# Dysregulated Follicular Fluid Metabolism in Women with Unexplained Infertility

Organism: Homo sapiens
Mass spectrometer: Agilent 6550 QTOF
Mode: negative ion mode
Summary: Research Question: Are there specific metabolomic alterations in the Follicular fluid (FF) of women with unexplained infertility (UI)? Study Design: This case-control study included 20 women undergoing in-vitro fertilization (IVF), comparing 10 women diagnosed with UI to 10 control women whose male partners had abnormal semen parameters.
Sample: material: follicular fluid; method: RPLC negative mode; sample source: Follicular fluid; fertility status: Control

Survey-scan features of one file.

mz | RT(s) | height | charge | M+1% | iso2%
160.9110 | 1048 | 3.2e3 | - | - | -
144.9411 | 1048 | 2.0e3 | - | - | -
228.8728 | 1048 | 1.3e3 | - | - | -
152.8782 | 1048 | 8.6e2 | - | - | -
114.9506 | 1048 | 5.9e2 | - | - | -
264.7800 | 1048 | 4.4e2 | - | - | -
290.8330 | 1048 | 4.1e2 | - | - | -
310.8783 | 1048 | 3.8e2 | - | - | -
276.9405 | 1048 | 3.0e2 | - | - | -
182.9483 | 1049 | 3.0e3 | - | - | -
218.9233 | 1049 | 2.8e3 | 1 | 10 | -
143.8796 | 1049 | 9.3e2 | - | - | -
214.9212 | 1049 | 8.4e2 | - | - | -
312.8700 | 1049 | 7.4e2 | - | - | -
218.9685 | 1049 | 6.7e2 | - | - | -
260.7808 | 1049 | 5.9e2 | - | - | -
233.8544 | 1049 | 5.9e2 | - | - | -
167.8299 | 1049 | 5.6e2 | - | - | -
256.7596 | 1049 | 4.1e2 | - | - | -
300.8216 | 1049 | 3.3e2 | - | - | -
200.9140 | 1050 | 2.2e3 | - | - | -
246.9194 | 1050 | 1.9e3 | - | - | -
296.9417 | 1050 | 1.1e3 | - | - | -
238.8865 | 1050 | 8.2e2 | - | - | -
206.9696 | 1050 | 7.3e2 | - | - | -
185.9516 | 1050 | 6.9e2 | - | - | -
256.8169 | 1050 | 6.7e2 | - | - | -
188.9476 | 1050 | 6.0e2 | - | - | -
142.9878 | 1050 | 5.1e2 | - | - | -
126.9502 | 1050 | 5.1e2 | - | - | -
183.9559 | 1050 | 4.4e2 | - | - | -
121.9843 | 1050 | 4.3e2 | - | - | -
210.8924 | 1051 | 2.7e3 | - | - | -
202.9547 | 1051 | 2.1e3 | - | - | -
130.9200 | 1051 | 1.5e3 | - | - | -
208.8964 | 1051 | 1.5e3 | - | - | -
202.9148 | 1051 | 1.3e3 | - | - | -
150.8822 | 1051 | 1.2e3 | - | - | -
108.9846 | 1051 | 7.9e2 | - | - | -
238.9270 | 1051 | 4.9e2 | - | - | -
214.8500 | 1051 | 4.6e2 | - | - | -
314.9091 | 1051 | 4.3e2 | - | - | -
154.9541 | 1052 | 3.0e3 | - | - | -
176.9112 | 1052 | 2.2e3 | - | - | -
200.9149 | 1052 | 2.2e3 | - | - | -
194.9218 | 1052 | 2.1e3 | - | - | -
210.9416 | 1052 | 1.3e3 | - | - | -
262.9250 | 1052 | 8.0e2 | - | - | -
181.8927 | 1052 | 3.6e2 | - | - | -
192.9255 | 1054 | 3.5e3 | - | - | -
236.9283 | 1054 | 1.4e3 | - | - | -
162.9063 | 1054 | 1.3e3 | - | - | -
212.8866 | 1054 | 1.2e3 | - | - | -
256.9471 | 1054 | 1.1e3 | - | - | -
278.9332 | 1054 | 7.9e2 | - | - | -
203.8345 | 1054 | 5.5e2 | - | - | -
268.8485 | 1054 | 4.6e2 | - | - | -
112.9015 | 1054 | 4.1e2 | - | - | -
296.9010 | 1055 | 1.6e3 | - | - | -
222.9167 | 1055 | 1.6e3 | - | - | -
132.8814 | 1055 | 1.3e3 | - | - | -
170.9828 | 1055 | 9.4e2 | - | - | -
279.8513 | 1055 | 5.0e2 | - | - | -
126.8802 | 1055 | 3.5e2 | - | - | -
280.9300 | 1056 | 1.9e3 | - | - | -
158.9449 | 1056 | 1.9e3 | - | - | -
204.9488 | 1056 | 8.5e2 | - | - | -
298.8974 | 1056 | 5.7e2 | - | - | -
118.9222 | 1056 | 4.1e2 | - | - | -
129.8859 | 1056 | 3.5e2 | - | - | -
295.9457 | 1056 | 3.4e2 | - | - | -
172.9218 | 1057 | 3.6e3 | - | - | -
158.9481 | 1057 | 2.1e3 | - | - | -
236.8907 | 1057 | 1.2e3 | - | - | -
216.9149 | 1057 | 1.1e3 | - | - | -
170.8292 | 1057 | 1.1e3 | - | - | -
270.7944 | 1057 | 4.9e2 | - | - | -
266.7919 | 1057 | 4.9e2 | - | - | -
312.9079 | 1057 | 4.2e2 | - | - | -
270.9010 | 1058 | 2.7e3 | - | - | -
222.8392 | 1058 | 1.0e3 | - | - | -
110.9039 | 1058 | 9.9e2 | - | - | -
235.9256 | 1058 | 6.5e2 | - | - | -
310.9057 | 1058 | 3.8e2 | - | - | -
110.9218 | 1058 | 3.3e2 | - | - | -
272.8978 | 1059 | 1.1e3 | - | - | -
140.9131 | 1059 | 1.0e3 | - | - | -
312.8749 | 1059 | 8.8e2 | - | - | -
157.9510 | 1059 | 7.0e2 | - | - | -
252.9352 | 1060 | 1.1e3 | - | - | -
332.9082 | 1060 | 6.8e2 | - | - | -
281.2422 | 1060 | 5.1e2 | - | - | -
258.7580 | 1060 | 4.6e2 | - | - | -
294.8492 | 1060 | 4.0e2 | - | - | -
232.9256 | 1061 | 1.2e3 | - | - | -
268.9059 | 1061 | 1.0e3 | - | - | -
220.8404 | 1061 | 9.4e2 | - | - | -
264.7750 | 1061 | 6.2e2 | - | - | -
266.8471 | 1061 | 4.4e2 | - | - | -
250.8920 | 1062 | 8.1e2 | - | - | -
356.9103 | 1062 | 6.1e2 | - | - | -
315.8262 | 1062 | 4.5e2 | - | - | -
178.9687 | 1063 | 1.3e3 | - | - | -
260.9226 | 1063 | 6.5e2 | - | - | -
253.8196 | 1063 | 5.9e2 | - | - | -
258.8151 | 1063 | 5.5e2 | - | - | -
100.9528 | 1063 | 2.8e2 | - | - | -
204.9518 | 1064 | 1.0e3 | - | - | -
270.7905 | 1064 | 5.4e2 | - | - | -
220.9818 | 1064 | 5.2e2 | - | - | -
261.8074 | 1064 | 3.9e2 | - | - | -
306.9302 | 1066 | 7.5e2 | - | - | -
121.0230 | 1066 | 6.5e2 | - | - | -
218.9815 | 1066 | 4.6e2 | - | - | -
331.9112 | 1067 | 6.0e2 | - | - | -
114.9293 | 1067 | 5.6e2 | - | - | -
128.9914 | 1067 | 3.7e2 | - | - | -
348.8744 | 1068 | 5.2e2 | - | - | -
168.9849 | 1068 | 4.6e2 | - | - | -
254.9321 | 1069 | 1.1e3 | - | - | -
138.9159 | 1069 | 1.0e3 | - | - | -
298.8979 | 1069 | 4.3e2 | - | - | -
135.8899 | 1069 | 3.8e2 | - | - | -
166.9900 | 1069 | 3.5e2 | - | - | -
176.9561 | 1069 | 3.3e2 | - | - | -
210.8366 | 1070 | 4.8e2 | - | - | -
301.8183 | 1070 | 3.5e2 | - | - | -
406.8930 | 1071 | 7.9e2 | - | - | -
137.0200 | 1071 | 3.8e2 | - | - | -
288.9056 | 1071 | 2.9e2 | - | - | -
136.8853 | 1073 | 7.4e2 | - | - | -
279.8497 | 1073 | 5.2e2 | - | - | -
214.8503 | 1073 | 4.2e2 | - | - | -
278.9311 | 1073 | 4.1e2 | - | - | -
267.8384 | 1073 | 4.0e2 | - | - | -
193.9260 | 1073 | 2.7e2 | - | - | -
274.8903 | 1073 | 2.6e2 | - | - | -
411.6438 | 1074 | 4.4e2 | - | - | -
206.8623 | 1074 | 3.8e2 | - | - | -
132.8818 | 1075 | 1.7e3 | - | - | -
220.9773 | 1075 | 5.6e2 | - | - | -
181.8918 | 1075 | 4.7e2 | - | - | -
310.9065 | 1075 | 3.8e2 | - | - | -
189.8631 | 1075 | 2.9e2 | - | - | -
223.8336 | 1076 | 1.4e3 | - | - | -
279.2271 | 1076 | 4.5e2 | - | - | -
246.9199 | 1078 | 8.9e2 | - | - | -
265.8423 | 1078 | 6.7e2 | - | - | -
159.8500 | 1078 | 6.3e2 | - | - | -
162.9936 | 1078 | 5.8e2 | - | - | -
348.8801 | 1079 | 5.7e2 | - | - | -
262.7765 | 1080 | 8.2e2 | - | - | -
252.8907 | 1080 | 5.5e2 | - | - | -
413.6400 | 1080 | 4.2e2 | - | - | -
202.7963 | 1081 | 6.8e2 | - | - | -
266.7719 | 1081 | 3.3e2 | - | - | -
406.8895 | 1082 | 7.3e2 | - | - | -
140.9509 | 1082 | 6.9e2 | - | - | -
172.8759 | 1082 | 6.5e2 | - | - | -
136.8581 | 1082 | 5.0e2 | - | - | -
235.9270 | 1082 | 4.0e2 | - | - | -
110.9218 | 1082 | 2.7e2 | - | - | -
192.8814 | 1083 | 7.5e2 | - | - | -
202.8217 | 1083 | 4.5e2 | - | - | -
132.8644 | 1084 | 8.0e2 | - | - | -
210.9440 | 1084 | 7.5e2 | - | - | -
256.9499 | 1084 | 5.2e2 | - | - | -
270.7887 | 1084 | 4.7e2 | - | - | -
206.8574 | 1084 | 4.1e2 | - | - | -
228.8381 | 1085 | 9.0e2 | - | - | -
186.8637 | 1085 | 6.9e2 | - | - | -
260.7810 | 1085 | 6.2e2 | - | - | -
168.9842 | 1085 | 5.0e2 | - | - | -
271.9038 | 1085 | 3.6e2 | - | - | -
220.8408 | 1086 | 1.0e3 | - | - | -
315.8246 | 1086 | 5.8e2 | - | - | -
129.8869 | 1086 | 5.4e2 | - | - | -
136.8593 | 1086 | 4.7e2 | - | - | -
170.8778 | 1087 | 1.5e3 | - | - | -
216.9159 | 1087 | 6.1e2 | - | - | -
120.9328 | 1087 | 5.7e2 | - | - | -
261.8073 | 1087 | 4.8e2 | - | - | -
253.8180 | 1087 | 3.9e2 | - | - | -
258.9130 | 1087 | 3.9e2 | - | - | -
276.8783 | 1087 | 3.8e2 | - | - | -
174.9947 | 1087 | 3.3e2 | - | - | -
236.9030 | 1088 | 9.9e2 | - | - | -
152.8790 | 1088 | 7.4e2 | - | - | -
264.7757 | 1088 | 6.9e2 | - | - | -
346.8778 | 1090 | 8.2e2 | - | - | -
138.9138 | 1090 | 7.2e2 | - | - | -
256.8145 | 1090 | 6.2e2 | - | - | -
278.9326 | 1090 | 3.8e2 | - | - | -
150.8820 | 1091 | 9.0e2 | - | - | -
254.9296 | 1091 | 9.0e2 | - | - | -
268.7928 | 1091 | 6.9e2 | - | - | -
206.8167 | 1091 | 3.6e2 | - | - | -
181.8326 | 1091 | 3.2e2 | - | - | -
272.8999 | 1092 | 8.8e2 | - | - | -
250.8957 | 1092 | 6.1e2 | - | - | -
230.8385 | 1092 | 5.6e2 | - | - | -
260.7803 | 1092 | 5.6e2 | - | - | -
314.8719 | 1092 | 5.0e2 | - | - | -
286.8731 | 1092 | 3.8e2 | - | - | -
234.9248 | 1093 | 2.7e3 | - | - | -
220.9781 | 1093 | 4.0e2 | - | - | -
170.8298 | 1094 | 6.0e2 | - | - | -
264.7707 | 1095 | 6.3e2 | - | - | -
268.7888 | 1095 | 6.3e2 | - | - | -
186.8669 | 1096 | 7.4e2 | - | - | -
187.8647 | 1096 | 7.3e2 | - | - | -
168.8271 | 1096 | 5.7e2 | - | - | -
230.9807 | 1096 | 4.6e2 | - | - | -
235.9241 | 1096 | 4.3e2 | - | - | -
348.8814 | 1096 | 3.9e2 | - | - | -
190.8848 | 1097 | 5.1e2 | - | - | -
216.9856 | 1097 | 3.0e2 | - | - | -
194.9214 | 1098 | 1.0e3 | - | - | -
150.9761 | 1098 | 4.2e2 | - | - | -
202.8232 | 1098 | 4.1e2 | - | - | -
176.9930 | 1100 | 3.7e2 | - | - | -
126.8790 | 1100 | 3.4e2 | - | - | -
271.9040 | 1100 | 2.6e2 | - | - | -
143.8612 | 1102 | 6.8e2 | - | - | -
127.8651 | 1102 | 5.3e2 | - | - | -
181.8916 | 1102 | 4.1e2 | - | - | -
145.8784 | 1102 | 3.7e2 | - | - | -
151.9148 | 1102 | 3.0e2 | - | - | -
154.9564 | 1103 | 1.3e3 | - | - | -
143.8822 | 1103 | 1.2e3 | - | - | -
134.8622 | 1103 | 1.0e3 | - | - | -
413.6414 | 1103 | 6.3e2 | - | - | -
103.9160 | 1103 | 5.8e2 | - | - | -
135.8933 | 1103 | 4.7e2 | - | - | -
331.9073 | 1103 | 4.5e2 | - | - | -
258.9158 | 1103 | 3.9e2 | - | - | -
254.9315 | 1105 | 1.0e3 | - | - | -
176.9080 | 1105 | 9.7e2 | - | - | -
228.8396 | 1105 | 7.2e2 | - | - | -
168.8304 | 1105 | 5.5e2 | - | - | -
279.8512 | 1105 | 5.0e2 | - | - | -
256.8169 | 1105 | 4.7e2 | - | - | -
173.8391 | 1105 | 4.1e2 | - | - | -
272.9002 | 1106 | 1.0e3 | - | - | -
159.8494 | 1106 | 7.7e2 | - | - | -
190.8499 | 1106 | 3.8e2 | - | - | -
218.9250 | 1107 | 1.1e3 | - | - | -
258.7593 | 1107 | 7.8e2 | - | - | -
348.8757 | 1107 | 4.4e2 | - | - | -
160.9106 | 1108 | 1.1e3 | - | - | -
331.9126 | 1108 | 4.6e2 | - | - | -
226.9876 | 1108 | 3.7e2 | - | - | -
162.9959 | 1109 | 5.2e2 | - | - | -
171.0147 | 1109 | 4.6e2 | - | - | -
228.9523 | 1109 | 4.6e2 | - | - | -
148.9442 | 1110 | 4.8e2 | - | - | -
261.8078 | 1110 | 3.9e2 | - | - | -
268.9040 | 1111 | 5.5e2 | - | - | -
263.8403 | 1111 | 5.0e2 | - | - | -
208.9796 | 1111 | 3.1e2 | - | - | -
160.9086 | 1112 | 7.5e2 | - | - | -
158.9154 | 1112 | 6.6e2 | - | - | -
165.8316 | 1112 | 6.1e2 | - | - | -
242.9805 | 1112 | 3.7e2 | - | - | -
232.9194 | 1114 | 7.4e2 | - | - | -
202.8236 | 1114 | 5.6e2 | - | - | -
129.8876 | 1115 | 5.3e2 | - | - | -
348.8805 | 1115 | 3.6e2 | - | - | -
120.9337 | 1115 | 3.6e2 | - | - | -
220.8368 | 1116 | 8.2e2 | - | - | -
112.9014 | 1116 | 6.6e2 | - | - | -
146.9830 | 1116 | 5.1e2 | - | - | -
272.8945 | 1117 | 8.1e2 | - | - | -
317.8217 | 1117 | 3.6e2 | - | - | -
217.8445 | 1118 | 8.8e2 | - | - | -
110.9011 | 1118 | 8.0e2 | - | - | -
210.9420 | 1118 | 6.7e2 | - | - | -
181.8918 | 1118 | 4.8e2 | - | - | -
356.9084 | 1118 | 3.7e2 | - | - | -
226.9845 | 1118 | 3.4e2 | - | - | -
192.9836 | 1119 | 7.1e2 | - | - | -
266.7913 | 1119 | 6.5e2 | - | - | -
187.8672 | 1119 | 5.9e2 | - | - | -
270.7910 | 1119 | 4.9e2 | - | - | -
214.9899 | 1119 | 3.4e2 | - | - | -
194.9236 | 1120 | 9.4e2 | - | - | -
264.7720 | 1120 | 8.2e2 | - | - | -
178.9726 | 1120 | 8.0e2 | - | - | -
159.8412 | 1120 | 7.4e2 | - | - | -
266.7851 | 1120 | 6.2e2 | - | - | -
250.8928 | 1120 | 5.6e2 | - | - | -
208.9252 | 1120 | 5.6e2 | - | - | -
154.9891 | 1120 | 5.5e2 | - | - | -
238.8881 | 1120 | 4.0e2 | - | - | -
216.9848 | 1120 | 3.9e2 | - | - | -
154.9422 | 1121 | 1.2e3 | - | - | -
232.9246 | 1121 | 8.9e2 | - | - | -
200.9164 | 1121 | 8.3e2 | - | - | -
281.2423 | 1121 | 4.0e2 | - | - | -
214.8486 | 1121 | 3.7e2 | - | - | -
252.9364 | 1122 | 8.5e2 | - | - | -
178.9671 | 1122 | 6.5e2 | - | - | -
218.9824 | 1122 | 6.2e2 | - | - | -
258.8116 | 1122 | 5.4e2 | - | - | -
256.9490 | 1122 | 5.4e2 | - | - | -
258.9144 | 1122 | 4.2e2 | - | - | -
190.8868 | 1122 | 4.1e2 | - | - | -
130.9612 | 1122 | 3.1e2 | - | - | -
210.8926 | 1123 | 1.2e3 | - | - | -
152.8759 | 1123 | 7.5e2 | - | - | -
202.9131 | 1123 | 5.8e2 | - | - | -
172.9215 | 1125 | 1.6e3 | - | - | -
202.7972 | 1125 | 7.1e2 | - | - | -
254.7630 | 1125 | 6.2e2 | - | - | -
258.7585 | 1125 | 6.0e2 | - | - | -
228.8435 | 1125 | 5.9e2 | - | - | -
278.9338 | 1125 | 5.8e2 | - | - | -
186.8689 | 1125 | 5.7e2 | - | - | -
272.8523 | 1125 | 5.1e2 | - | - | -
129.8890 | 1125 | 5.0e2 | - | - | -
118.9230 | 1125 | 4.2e2 | - | - | -
206.8609 | 1125 | 3.3e2 | - | - | -
132.8802 | 1126 | 1.8e3 | - | - | -
180.9701 | 1126 | 1.6e3 | - | - | -
263.8466 | 1126 | 6.6e2 | - | - | -
332.9100 | 1126 | 6.2e2 | - | - | -
162.9074 | 1126 | 5.5e2 | - | - | -
152.8504 | 1126 | 4.1e2 | - | - | -
229.8674 | 1126 | 3.4e2 | - | - | -
159.8465 | 1127 | 6.2e2 | - | - | -
296.9437 | 1127 | 5.5e2 | - | - | -
154.9866 | 1127 | 5.1e2 | - | - | -
176.9121 | 1128 | 8.7e2 | - | - | -
246.9167 | 1128 | 5.8e2 | - | - | -
126.8976 | 1128 | 4.6e2 | - | - | -
150.9437 | 1128 | 3.7e2 | - | - | -
260.7794 | 1129 | 1.0e3 | - | - | -
170.8277 | 1129 | 6.8e2 | - | - | -
168.8286 | 1129 | 6.2e2 | - | - | -
204.8194 | 1129 | 6.1e2 | - | - | -
192.8839 | 1129 | 5.5e2 | - | - | -
230.8366 | 1129 | 4.9e2 | - | - | -
288.8706 | 1129 | 4.4e2 | - | - | -
181.8339 | 1129 | 4.2e2 | - | - | -
320.7344 | 1129 | 4.0e2 | - | - | -
120.9342 | 1129 | 3.6e2 | - | - | -
212.8883 | 1130 | 8.1e2 | - | - | -
315.8257 | 1130 | 5.3e2 | - | - | -
260.9243 | 1130 | 5.3e2 | - | - | -
331.9091 | 1130 | 4.2e2 | - | - | -
124.8864 | 1130 | 4.1e2 | - | - | -
128.9928 | 1130 | 3.1e2 | - | - | -
252.9378 | 1131 | 6.5e2 | - | - | -
170.9830 | 1131 | 6.5e2 | - | - | -
261.8048 | 1131 | 4.2e2 | - | - | -
208.9282 | 1132 | 9.5e2 | - | - | -
228.8389 | 1132 | 5.2e2 | - | - | -
310.9070 | 1132 | 5.2e2 | - | - | -
306.9296 | 1132 | 5.1e2 | - | - | -
186.8636 | 1132 | 4.0e2 | - | - | -
176.9081 | 1133 | 7.3e2 | - | - | -
228.9546 | 1133 | 5.9e2 | - | - | -
171.0147 | 1133 | 4.2e2 | - | - | -
162.9882 | 1133 | 3.5e2 | - | - | -
220.9777 | 1133 | 3.5e2 | - | - | -
154.9485 | 1134 | 1.3e3 | - | - | -
283.2557 | 1134 | 1.1e3 | - | - | -
200.9138 | 1134 | 8.5e2 | - | - | -
204.9842 | 1134 | 5.8e2 | - | - | -
220.8406 | 1135 | 1.0e3 | - | - | -
218.9230 | 1135 | 7.6e2 | - | - | -
179.8362 | 1135 | 7.5e2 | - | - | -
165.8326 | 1135 | 6.4e2 | - | - | -
148.9448 | 1135 | 4.7e2 | - | - | -
229.8671 | 1137 | 4.6e2 | - | - | -
162.9074 | 1137 | 4.3e2 | - | - | -
154.9533 | 1138 | 1.1e3 | - | - | -
202.7981 | 1138 | 8.7e2 | - | - | -
134.8623 | 1139 | 9.7e2 | - | - | -
258.7556 | 1139 | 5.6e2 | - | - | -
312.8778 | 1139 | 4.4e2 | - | - | -
131.8854 | 1140 | 1.1e3 | - | - | -
200.9159 | 1140 | 7.9e2 | - | - | -
246.9194 | 1140 | 7.8e2 | - | - | -
268.9054 | 1140 | 6.5e2 | - | - | -
222.8382 | 1140 | 6.0e2 | - | - | -
170.8274 | 1140 | 5.5e2 | - | - | -
235.9259 | 1140 | 4.9e2 | - | - | -
212.8510 | 1140 | 4.6e2 | - | - | -
168.9854 | 1140 | 4.5e2 | - | - | -
190.9907 | 1140 | 3.4e2 | - | - | -
160.9107 | 1141 | 1.1e3 | - | - | -
110.9040 | 1141 | 1.0e3 | - | - | -
204.9518 | 1141 | 7.8e2 | - | - | -
264.7766 | 1142 | 8.5e2 | - | - | -
214.9207 | 1142 | 5.5e2 | - | - | -
348.8782 | 1142 | 5.2e2 | - | - | -
252.8907 | 1142 | 5.0e2 | - | - | -
140.9509 | 1142 | 4.9e2 | - | - | -
127.8652 | 1142 | 4.3e2 | - | - | -
